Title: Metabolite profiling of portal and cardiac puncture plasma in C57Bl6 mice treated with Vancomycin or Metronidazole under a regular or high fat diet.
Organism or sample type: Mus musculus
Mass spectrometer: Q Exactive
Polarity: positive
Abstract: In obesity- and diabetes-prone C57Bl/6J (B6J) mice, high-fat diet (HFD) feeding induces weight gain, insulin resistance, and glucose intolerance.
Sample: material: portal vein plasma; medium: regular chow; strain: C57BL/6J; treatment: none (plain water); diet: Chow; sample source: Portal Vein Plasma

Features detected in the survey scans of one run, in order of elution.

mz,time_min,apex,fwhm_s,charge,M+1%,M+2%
86.096,2.09,2.6e5,4,-,-,-
370.059,2.09,3.4e5,12,-,-,-
387.085,2.10,5.3e5,12,-,-,-
460.266,2.10,3.1e5,12,1,36,-
240.179,2.10,1.9e5,12,-,-,-
171.185,2.10,1.8e5,16,-,-,-
144.981,2.12,2.4e5,1,-,-,-
146.980,2.12,1.7e5,1,-,-,-
146.979,2.14,1.7e5,1,-,-,-
208.059,2.16,1.6e5,14,-,-,-
206.080,2.17,1.7e5,7,-,-,-
250.986,2.21,2.9e5,16,-,-,-
225.998,2.25,7.6e5,6,-,-,-
333.188,2.25,6.2e5,6,1,20,-
350.215,2.25,1.9e5,6,-,-,-
296.183,2.26,4.7e5,5,1,21,-
294.168,2.26,2.4e5,6,-,-,-
417.182,2.27,1.7e5,14,-,-,-
371.121,2.28,3.3e5,4,-,-,-
389.151,2.28,2.7e5,6,-,-,-
372.125,2.29,1.6e6,7,1,20,5
112.075,2.29,3.5e5,9,-,-,-
124.086,2.29,3.0e5,1,-,-,-
228.158,2.29,3.0e5,13,-,-,-
253.118,2.30,5.0e5,5,1,17,-
256.161,2.30,1.8e5,4,-,-,-
195.075,2.30,8.8e5,6,1,11,-
291.178,2.30,8.4e5,3,1,16,-
268.152,2.30,7.8e5,8,1,18,-
266.137,2.30,6.4e5,8,1,16,-
248.147,2.30,4.9e5,3,1,14,-
120.044,2.30,4.1e5,8,-,-,-
313.160,2.30,4.0e5,2,1,14,-
336.235,2.30,3.0e5,3,1,18,-
380.334,2.30,2.6e5,2,1,27,-
158.153,2.30,1.9e5,6,-,-,-
301.116,2.30,2.3e6,5,-,-,-
151.074,2.30,2.2e6,3,1,10,-
123.080,2.30,2.0e6,3,1,9,-
205.106,2.30,8.3e5,3,1,10,7
315.131,2.30,8.2e5,3,1,21,-
150.090,2.30,5.2e5,2,-,-,-
177.090,2.30,3.2e5,4,-,-,-
172.169,2.30,2.9e5,2,-,-,-
227.087,2.30,2.4e5,2,-,-,-
253.141,2.30,2.3e5,6,-,-,-
121.031,2.30,2.3e5,3,-,-,-
344.093,2.30,2.0e5,2,-,-,-
489.206,2.30,1.8e5,3,-,-,-
256.225,2.31,5.5e5,2,-,-,-
410.323,2.31,2.5e5,2,-,-,-
199.132,2.31,2.0e5,3,-,-,-
173.116,2.31,2.1e6,2,1,10,-
155.106,2.31,1.4e6,2,1,9,-
211.168,2.31,1.2e6,2,1,17,-
241.142,2.31,5.1e5,3,1,13,-
386.140,2.31,4.8e5,2,1,28,-
190.143,2.31,4.6e5,2,-,-,-
261.131,2.31,4.5e5,3,1,14,-
167.106,2.31,3.7e5,3,-,-,-
258.204,2.31,3.5e5,2,-,-,-
357.276,2.31,3.0e5,2,1,24,-
119.085,2.31,2.3e5,3,-,-,-
386.225,2.31,1.9e5,2,-,-,-
181.121,2.31,1.9e5,2,-,-,-
164.106,2.31,1.8e5,2,-,-,-
345.142,2.31,1.6e5,2,-,-,-
273.252,2.32,9.1e5,2,1,17,-
193.158,2.32,8.6e5,2,1,14,-
137.095,2.32,5.9e5,2,-,-,-
175.147,2.32,4.5e5,2,-,-,-
559.170,2.32,4.2e5,2,1,25,-
144.981,2.32,3.5e5,1,-,-,-
166.085,2.32,3.3e5,2,-,-,-
211.132,2.32,3.2e5,5,-,-,-
179.142,2.32,3.1e5,2,-,-,-
95.085,2.32,3.0e5,3,-,-,-
250.176,2.32,2.6e5,2,-,-,-
278.158,2.32,2.0e5,3,-,-,-
109.101,2.32,1.8e5,2,-,-,-
152.070,2.32,1.8e5,7,-,-,-
153.090,2.32,1.9e6,2,1,10,-
141.090,2.32,8.8e5,6,1,9,-
208.059,2.32,7.5e5,7,1,12,-
131.106,2.32,6.1e5,2,-,-,-
217.161,2.32,5.4e5,3,-,-,-
87.080,2.32,4.7e5,3,-,-,-
197.153,2.32,4.5e5,2,-,-,-
302.119,2.32,4.3e5,5,-,-,-
105.090,2.32,4.3e5,3,-,-,-
185.030,2.32,3.9e5,4,-,-,-
438.376,2.32,3.9e5,3,1,27,-
452.392,2.32,3.8e5,2,-,-,-
334.145,2.32,3.7e5,5,-,-,-
73.064,2.32,3.4e5,2,-,-,-
191.127,2.32,3.0e5,2,-,-,-
259.236,2.32,2.9e5,2,-,-,-
363.217,2.32,2.1e5,7,-,-,-
466.407,2.32,2.1e5,2,-,-,-
215.163,2.32,1.8e5,2,-,-,-
